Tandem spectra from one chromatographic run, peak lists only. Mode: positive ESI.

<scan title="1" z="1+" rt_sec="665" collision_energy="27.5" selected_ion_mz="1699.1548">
<MZ>117.397 118.364 125.000 128.189 131.520 146.982 184.074 211.987 550.126 603.534 604.538 625.527 626.524 749.511 750.518 808.587 809.591 810.600 1208.212</MZ>
<h>2 2 4 2 2 20 100 3 3 6 6 15 12 7 7 8 6 6 4</h>
</scan>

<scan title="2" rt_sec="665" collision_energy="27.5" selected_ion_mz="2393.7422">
<MZ>184.074 195.429 198.090 344.878 379.782 431.964 444.224 603.542 625.520 626.522 649.522 650.523 749.508 750.524 773.516 808.585 809.595 832.585 1582.625 1758.792</MZ>
<h>100 4 11 5 4 5 5 17 62 21 17 5 35 11 8 36 19 9 7 7</h>
</scan>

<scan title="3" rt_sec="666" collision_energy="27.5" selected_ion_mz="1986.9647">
<MZ>146.982 176.281 184.074 198.090 198.725 262.762 269.492 502.334 506.364 523.451 603.537 625.515 808.586 1015.549 1856.959</MZ>
<h>38 14 100 46 14 16 17 34 28 19 36 95 81 22 26</h>
</scan>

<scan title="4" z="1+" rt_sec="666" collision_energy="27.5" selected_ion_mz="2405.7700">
<MZ>184.074 328.262 448.342 625.518 719.127 749.510 808.582</MZ>
<h>100 19 20 51 22 32 33</h>
</scan>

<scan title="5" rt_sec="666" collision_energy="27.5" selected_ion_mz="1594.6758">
<MZ>146.982 184.074 188.009 198.089 451.883 465.238 469.275 524.314 603.536 603.625 604.542 625.519 626.523 749.512 750.515 808.584 809.588 905.816 1018.217</MZ>
<h>53 15 1 5 1 6 2 2 27 2 3 100 10 48 5 46 6 2 1</h>
</scan>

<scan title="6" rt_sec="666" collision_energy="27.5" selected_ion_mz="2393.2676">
<MZ>184.074 198.089 264.790 272.425 443.257 444.219 543.819 603.540 625.521 626.523 649.521 653.011 749.512 750.520 786.609 808.584 809.593 827.000 832.606 1280.871</MZ>
<h>100 17 6 7 8 9 6 18 59 29 14 8 38 18 12 51 19 8 9 9</h>
</scan>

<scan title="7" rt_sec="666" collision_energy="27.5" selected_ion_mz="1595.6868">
<MZ>125.000 146.982 184.074 198.090 603.532 604.545 625.518 626.521 749.510 750.517 786.612 808.587 809.586 810.601</MZ>
<h>3 13 100 3 4 2 15 11 8 6 3 5 6 2</h>
</scan>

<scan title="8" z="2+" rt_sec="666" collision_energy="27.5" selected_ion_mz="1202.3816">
<MZ>180.360 184.074 574.052 603.537 604.546 615.677 625.519 626.522 749.511 750.512 808.578 809.590</MZ>
<h>7 34 13 26 16 15 100 55 69 36 71 40</h>
</scan>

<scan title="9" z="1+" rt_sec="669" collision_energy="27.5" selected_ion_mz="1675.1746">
<MZ>125.000 184.074 185.077 786.605 787.603</MZ>
<h>4 100 5 2 2</h>
</scan>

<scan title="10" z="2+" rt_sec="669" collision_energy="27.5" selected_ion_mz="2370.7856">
<MZ>603.534 604.540 625.518 626.521 749.511 749.640 750.514 751.521 786.603 787.606 788.614 800.619 801.625 808.585 809.588 810.596 1572.207 1573.204 1594.174 1595.175 1596.200 1597.198</MZ>
<h>9 3 48 20 46 3 22 5 54 24 4 8 3 100 45 14 10 9 11 13 6 3</h>
</scan>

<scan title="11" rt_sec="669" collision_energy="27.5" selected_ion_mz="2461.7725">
<MZ>184.074 185.077 198.089 786.603 787.611</MZ>
<h>100 2 2 11 2</h>
</scan>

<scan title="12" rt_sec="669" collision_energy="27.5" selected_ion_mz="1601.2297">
<MZ>125.000 184.074 185.078 186.078 198.089 502.333 813.627 814.637</MZ>
<h>3 100 15 5 3 2 1 1</h>
</scan>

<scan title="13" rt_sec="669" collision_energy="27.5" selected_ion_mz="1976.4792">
<MZ>146.982 184.074 185.077 198.090 502.335 603.538 604.541 625.518 625.617 626.521 749.511 749.637 750.524 786.603 787.611 808.585 809.587 1434.917 1555.337 1665.084</MZ>
<h>10 100 2 7 2 8 1 30 1 6 17 1 3 7 2 21 6 1 1 1</h>
</scan>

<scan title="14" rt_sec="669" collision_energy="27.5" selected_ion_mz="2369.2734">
<MZ>184.074 185.077 198.090 340.850 509.512 603.541 625.518 626.521 662.109 749.512 750.517 786.599 787.608 800.617 808.586 809.589 1736.672</MZ>
<h>100 4 6 1 1 4 19 3 1 16 2 10 4 2 22 5 1</h>
</scan>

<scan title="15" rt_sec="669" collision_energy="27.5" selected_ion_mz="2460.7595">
<MZ>184.074 197.216 286.505 304.937 347.794 395.911 457.494 568.728 608.759 717.842 786.601</MZ>
<h>100 2 2 2 2 2 2 2 3 3 13</h>
</scan>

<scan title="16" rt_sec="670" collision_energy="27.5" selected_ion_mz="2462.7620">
<MZ>184.074 185.078 198.090 507.086 786.601 787.613 1198.351 1246.698 2141.196 2221.045</MZ>
<h>100 3 2 1 8 4 1 1 1 1</h>
</scan>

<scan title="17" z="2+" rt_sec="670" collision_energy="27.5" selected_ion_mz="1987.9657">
<MZ>448.076 465.238 469.271 497.453 539.920 577.064 603.540 604.540 625.518 625.620 626.524 749.511 750.519 786.602 800.616 808.585 809.587 810.592 1594.148</MZ>
<h>2 3 2 2 2 2 15 5 73 3 23 62 20 3 4 100 33 4 5</h>
</scan>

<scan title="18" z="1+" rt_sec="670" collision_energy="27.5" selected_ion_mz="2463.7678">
<MZ>184.074 185.077 198.090 539.167 566.510 786.603 787.609 787.736 788.608</MZ>
<h>100 8 1 1 1 5 5 1 2</h>
</scan>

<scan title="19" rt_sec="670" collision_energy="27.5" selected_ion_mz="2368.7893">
<MZ>184.074 185.077 198.090 219.122 220.540 274.528 296.169 331.625 454.197 469.268 603.536 625.516 749.511 786.609 787.609 808.582 2162.379</MZ>
<h>100 5 3 1 1 1 1 1 1 1 2 9 7 8 6 9 2</h>
</scan>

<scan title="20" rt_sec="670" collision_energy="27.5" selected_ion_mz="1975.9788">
<MZ>146.982 164.137 184.074 185.077 198.090 234.277 274.006 295.599 306.742 465.248 486.257 603.541 625.519 749.510 750.514 786.609 808.586 809.589</MZ>
<h>11 1 100 2 6 1 2 2 2 2 2 7 24 20 3 7 24 2</h>
</scan>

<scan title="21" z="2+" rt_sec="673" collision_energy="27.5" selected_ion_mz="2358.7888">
<MZ>524.371 786.603 787.606 788.609 800.620 801.625 808.582 910.592 969.672 1572.202 1573.205 1574.207</MZ>
<h>2 100 25 2 5 2 2 1 1 27 16 2</h>
</scan>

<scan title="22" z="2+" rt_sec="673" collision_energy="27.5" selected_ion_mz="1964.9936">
<MZ>308.067 506.363 524.372 786.603 787.605 788.612 800.619 801.620 969.677 1572.198 1573.203 1574.209</MZ>
<h>1 1 2 100 34 3 6 2 1 22 16 4</h>
</scan>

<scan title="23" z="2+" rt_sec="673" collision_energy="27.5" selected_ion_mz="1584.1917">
<MZ>502.332 503.336 506.366 603.537 604.536 625.518 626.522 749.512 750.515 786.602 787.605 798.605 800.617 808.585 809.589 810.583 1190.883 1572.194 1573.186 1584.168 1594.175 1595.183</MZ>
<h>16 6 8 21 10 90 37 67 29 45 25 6 6 100 46 9 4 6 6 6 4 5</h>
</scan>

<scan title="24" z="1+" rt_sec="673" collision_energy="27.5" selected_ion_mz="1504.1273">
<MZ>125.000 184.074 786.611</MZ>
<h>3 100 4</h>
</scan>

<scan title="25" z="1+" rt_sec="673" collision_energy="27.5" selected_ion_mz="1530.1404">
<MZ>125.001 184.074 342.213 613.994 786.599 831.629</MZ>
<h>4 100 1 1 3 1</h>
</scan>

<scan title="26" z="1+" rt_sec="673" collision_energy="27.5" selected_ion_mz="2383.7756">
<MZ>184.074 185.077 198.090 465.238 603.536 604.538 605.540 625.519 626.522 627.524 628.528 749.511 750.516 751.521 752.525 786.611 787.607 808.584 809.589 810.590 811.600 1620.270</MZ>
<h>100 6 13 3 9 9 3 47 37 14 3 28 25 9 2 6 2 37 36 15 3 2</h>
</scan>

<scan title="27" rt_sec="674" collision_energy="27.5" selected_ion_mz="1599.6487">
<MZ>125.000 184.074 185.077 198.089 502.328 787.610 812.622 813.620</MZ>
<h>3 100 8 2 2 1 1 1</h>
</scan>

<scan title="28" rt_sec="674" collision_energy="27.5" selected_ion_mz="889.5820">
<MZ>71.086 91.947 91.953 95.086 101.917 113.154 184.076 273.805 341.306 517.166 629.543 735.855 755.542</MZ>
<h>11 27 100 18 13 13 14 14 51 15 23 16 14</h>
</scan>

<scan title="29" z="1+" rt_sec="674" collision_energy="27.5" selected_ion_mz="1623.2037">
<MZ>125.000 141.066 171.988 179.267 184.074 185.076 189.455 193.375 194.226 243.543 520.996 1046.960</MZ>
<h>3 1 2 2 100 7 2 2 2 2 3 3</h>
</scan>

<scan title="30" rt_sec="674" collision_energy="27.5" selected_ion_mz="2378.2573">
<MZ>184.074 198.090 502.330 506.364 603.541 604.547 625.524 626.524 663.446 749.517 750.510 786.601 805.584 806.079 808.584 824.562 1075.438 1104.797 1108.833 1198.370 1198.874 1199.373</MZ>
<h>100 24 33 21 16 9 16 7 7 13 6 9 12 6 20 10 6 12 7 9 20 11</h>
</scan>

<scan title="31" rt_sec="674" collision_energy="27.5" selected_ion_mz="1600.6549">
<MZ>125.000 184.074 185.077 186.078 198.090 502.330 506.367 603.540 787.608</MZ>
<h>3 100 13 3 3 3 2 1 1</h>
</scan>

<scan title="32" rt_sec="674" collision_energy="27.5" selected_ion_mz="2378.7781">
<MZ>184.074 198.090 502.332 503.333 506.359 507.366 603.541 625.521 663.946 749.516 786.609 805.583 806.076 806.583 808.585 809.593 824.554 1198.394 1198.865 1199.386 1592.176 1602.287</MZ>
<h>100 24 28 9 21 8 22 27 8 15 12 10 9 8 26 6 12 9 15 7 7 6</h>
</scan>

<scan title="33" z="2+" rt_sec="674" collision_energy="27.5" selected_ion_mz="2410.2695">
<MZ>786.600 787.613 808.589 966.522 1572.207 2211.286 3866.816</MZ>
<h>100 28 32 26 35 29 39</h>
</scan>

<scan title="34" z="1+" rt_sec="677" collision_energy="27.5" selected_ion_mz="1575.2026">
<MZ>125.000 184.074 185.077 186.078 198.089 787.606 788.610</MZ>
<h>3 100 15 5 2 2 2</h>
</scan>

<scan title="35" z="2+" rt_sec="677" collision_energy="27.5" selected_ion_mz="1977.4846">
<MZ>502.335 603.537 604.542 625.519 626.522 627.529 749.512 750.515 751.514 786.603 787.605 788.612 800.620 801.624 808.585 809.588 810.593 1572.206 1573.191 1594.181 1595.193 1596.175</MZ>
<h>4 14 4 64 24 3 57 22 5 45 18 3 7 4 100 48 8 7 8 8 7 4</h>
</scan>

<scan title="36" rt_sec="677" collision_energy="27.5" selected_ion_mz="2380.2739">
<MZ>184.074 198.089 465.239 502.331 506.366 603.537 604.542 625.432 625.518 626.523 749.512 750.513 786.607 800.617 808.464 808.585 809.589 824.555 1594.171</MZ>
<h>20 13 5 3 2 25 4 1 100 16 65 10 2 3 1 85 14 1 3</h>
</scan>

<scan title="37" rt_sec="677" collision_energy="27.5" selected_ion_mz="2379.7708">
<MZ>184.074 198.089 352.639 388.578 465.243 502.331 503.336 506.360 524.307 603.537 625.518 626.526 749.512 750.519 800.618 806.092 808.585 809.591 824.554 1198.871 1199.370 1592.167</MZ>
<h>41 16 2 2 5 8 3 6 2 27 100 8 71 8 4 3 86 8 3 3 6 3</h>
</scan>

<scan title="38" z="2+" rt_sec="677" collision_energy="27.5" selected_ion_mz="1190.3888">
<MZ>184.074 195.802 231.042 290.010 310.279 356.813 457.224 475.230 603.536 625.519 626.523 749.509 750.516 786.604 787.600 808.584 809.591 1389.867 1588.901 1962.834</MZ>
<h>100 2 3 3 3 3 3 4 7 27 8 16 4 10 5 22 8 4 5 4</h>
</scan>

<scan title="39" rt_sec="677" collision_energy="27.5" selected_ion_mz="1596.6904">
<MZ>125.000 146.982 184.074 185.077 198.090 603.536 604.539 605.541 625.518 626.522 627.525 749.511 750.513 751.520 786.602 808.583 809.588 810.598</MZ>
<h>3 9 100 1 3 3 2 1 8 9 4 4 5 2 2 3 4 4</h>
</scan>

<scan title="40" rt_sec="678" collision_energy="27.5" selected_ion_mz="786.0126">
<MZ>86.097 125.000 184.074</MZ>
<h>3 1 100</h>
</scan>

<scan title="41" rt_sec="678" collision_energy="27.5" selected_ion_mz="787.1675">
<MZ>86.097 125.000 184.074 185.077</MZ>
<h>4 1 100 3</h>
</scan>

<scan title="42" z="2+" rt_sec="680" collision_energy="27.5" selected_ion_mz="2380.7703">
<MZ>465.240 506.361 603.537 604.540 625.518 626.523 749.511 750.515 786.606 800.616 808.585 809.588 810.590 1594.195 1595.175 1596.172 1965.099 2284.605 2384.268</MZ>
<h>2 1 13 3 61 15 59 14 2 4 100 29 3 8 5 2 1 1 1</h>
</scan>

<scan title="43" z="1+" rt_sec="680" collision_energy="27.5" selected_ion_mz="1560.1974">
<MZ>125.000 184.074 184.098 253.123 294.152 298.265 303.345 650.526 748.494 774.608 786.613 959.787</MZ>
<h>2 100 2 1 1 1 1 2 1 3 2 2</h>
</scan>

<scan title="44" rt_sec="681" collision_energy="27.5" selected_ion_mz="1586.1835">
<MZ>125.000 146.982 184.074 185.077 186.078 198.090 502.336 603.535 604.542 625.519 626.521 627.532 749.513 750.516 751.521 786.604 787.613 808.585 809.590 810.592 1226.365 1382.256</MZ>
<h>4 14 100 8 2 4 1 6 2 22 11 2 10 7 2 3 1 12 6 2 1 1</h>
</scan>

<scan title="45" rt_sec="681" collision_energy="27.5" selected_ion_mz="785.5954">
<MZ>86.097 91.949 91.956 106.078 184.074 184.098 185.077 247.806 248.176 269.283 509.821 615.314</MZ>
<h>4 8 3 1 100 2 2 1 1 1 1 1</h>
</scan>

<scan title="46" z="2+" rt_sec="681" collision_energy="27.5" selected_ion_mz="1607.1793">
<MZ>418.337 603.540 625.520 626.518 637.523 649.518 749.509 750.519 761.517 773.517 808.585 809.589 832.586 833.593 1229.622 1329.568</MZ>
<h>9 29 84 41 13 36 65 28 13 16 100 47 16 18 10 12</h>
</scan>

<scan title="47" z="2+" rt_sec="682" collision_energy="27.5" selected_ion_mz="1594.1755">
<MZ>465.239 603.536 625.518 626.520 749.511 750.517 800.615 808.585 809.584 1594.182</MZ>
<h>3 17 83 2 70 2 2 100 3 3</h>
</scan>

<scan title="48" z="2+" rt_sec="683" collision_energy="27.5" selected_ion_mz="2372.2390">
<MZ>603.540 604.542 625.519 626.519 627.531 749.512 749.641 750.514 782.568 786.601 787.608 808.584 809.587 810.596 812.521 813.528 1572.217 1594.187 1595.171 1598.119 2598.638</MZ>
<h>13 4 61 22 4 61 4 21 5 21 10 100 44 10 5 4 5 9 5 5 4</h>
</scan>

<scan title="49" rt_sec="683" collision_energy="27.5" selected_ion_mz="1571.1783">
<MZ>125.000 146.981 184.074 185.077 198.089 610.620 625.521 626.529 731.051 786.606 950.938</MZ>
<h>3 2 100 2 2 1 2 1 1 3 1</h>
</scan>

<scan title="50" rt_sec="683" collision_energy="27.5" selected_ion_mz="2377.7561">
<MZ>165.271 177.449 184.074 185.078 198.089 229.114 260.202 442.512 603.540 604.539 625.518 626.520 627.526 749.511 750.517 808.581 809.589 1606.601</MZ>
<h>5 6 100 5 10 6 6 10 9 11 60 37 14 36 24 44 29 10</h>
</scan>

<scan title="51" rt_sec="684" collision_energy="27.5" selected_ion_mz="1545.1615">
<MZ>109.129 150.338 165.681 182.945 184.074 185.078 188.316 190.253 241.311 344.995 720.551</MZ>
<h>2 3 3 4 100 5 4 4 4 5 5</h>
</scan>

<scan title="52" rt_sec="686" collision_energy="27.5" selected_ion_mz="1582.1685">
<MZ>120.907 125.000 126.211 146.982 177.194 184.074 185.078 211.376 331.387 361.702 399.373 599.507 603.537 625.516 626.525 723.493 749.519 750.514 796.600 808.593 809.584 869.711</MZ>
<h>2 2 2 19 3 100 8 3 3 4 3 6 8 26 7 5 11 5 4 11 5 4</h>
</scan>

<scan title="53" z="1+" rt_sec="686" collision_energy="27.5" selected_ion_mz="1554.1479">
<MZ>125.000 184.074 786.602</MZ>
<h>3 100 5</h>
</scan>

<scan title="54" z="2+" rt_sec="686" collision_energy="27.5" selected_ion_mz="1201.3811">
<MZ>198.089 465.240 528.005 603.536 604.538 625.433 625.519 626.522 627.528 749.512 750.515 751.519 757.157 800.631 808.585 809.587 810.593 840.317 844.744 1594.136</MZ>
<h>3 4 1 23 8 1 100 30 1 60 24 1 1 1 72 27 2 1 1 1</h>
</scan>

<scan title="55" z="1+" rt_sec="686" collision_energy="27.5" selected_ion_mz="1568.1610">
<MZ>118.257 125.191 146.982 177.674 184.074 202.948 394.120 577.522 599.505 603.540 625.518 723.495 740.683 749.514 782.574 808.584 857.525 884.819 1111.489 1205.347 1234.556 1310.605</MZ>
<h>4 4 52 5 100 5 6 10 39 14 59 22 7 21 22 29 8 8 8 9 7 8</h>
</scan>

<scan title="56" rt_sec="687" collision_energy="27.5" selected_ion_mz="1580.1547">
<MZ>125.000 146.982 155.277 160.400 160.545 184.074 185.076 316.557 336.685 380.192 625.520 626.524 749.511 812.520 1230.791 1265.461 1542.728</MZ>
<h>3 6 2 2 2 100 4 2 3 3 7 4 3 6 4 3 3</h>
</scan>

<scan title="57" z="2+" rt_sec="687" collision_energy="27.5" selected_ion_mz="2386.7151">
<MZ>431.018 437.138 603.540 604.538 625.518 626.520 627.527 647.700 738.183 749.518 750.517 751.521 776.323 808.586 809.587 810.598 812.519 813.528 822.232 1053.882 1600.095</MZ>
<h>9 8 18 13 75 69 10 8 10 57 33 10 9 100 84 14 12 15 10 12 9</h>
</scan>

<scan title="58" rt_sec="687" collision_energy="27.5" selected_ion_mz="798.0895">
<MZ>86.097 125.000 184.074 185.078</MZ>
<h>4 1 100 6</h>
</scan>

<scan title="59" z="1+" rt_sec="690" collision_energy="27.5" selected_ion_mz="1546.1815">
<MZ>125.000 184.074 184.098 185.078 198.089 392.078 616.047 760.593 1021.840</MZ>
<h>3 100 2 6 2 1 1 2 2</h>
</scan>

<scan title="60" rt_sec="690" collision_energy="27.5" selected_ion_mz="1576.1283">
<MZ>125.000 126.084 139.572 146.982 184.074 185.077 186.079 187.084 198.089 204.392 338.007 441.734 520.876 603.535 612.174 625.519 626.526 749.513 759.634 808.587</MZ>
<h>3 1 1 17 100 18 7 2 2 2 2 2 2 10 2 31 4 18 2 18</h>
</scan>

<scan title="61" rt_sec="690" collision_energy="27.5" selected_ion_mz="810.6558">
<MZ>60.081 86.097 91.951 125.000 146.982 184.074 185.077 627.524</MZ>
<h>1 6 1 2 3 100 4 2</h>
</scan>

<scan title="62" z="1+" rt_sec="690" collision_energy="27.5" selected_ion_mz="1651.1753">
<MZ>125.000 146.982 152.255 184.074 185.077 203.073 625.520 626.519 648.579 749.514 750.510 786.615 808.582 1619.528</MZ>
<h>3 7 2 100 4 2 7 6 4 7 4 5 7 5</h>
</scan>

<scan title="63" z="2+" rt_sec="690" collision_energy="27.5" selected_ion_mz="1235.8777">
<MZ>172.075 198.090 203.874 241.882 275.101 603.539 604.538 625.519 626.527 749.513 750.517 808.585 809.578 856.526 1766.911 2211.875 2303.555</MZ>
<h>3 5 4 4 4 14 7 100 23 73 21 94 42 7 6 6 7</h>
</scan>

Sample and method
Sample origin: Mus musculus
MS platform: Thermo Q Exactive Orbitrap
Material: blood plasma
Treatment: dimethyl fumarate
Medium: linoleic acid-enriched diet
This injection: sample source: Plasma; chromatography: Reversed phase; Thermo Acclaim C30 (150 x 2.1mm,3um); diet: LA
Title: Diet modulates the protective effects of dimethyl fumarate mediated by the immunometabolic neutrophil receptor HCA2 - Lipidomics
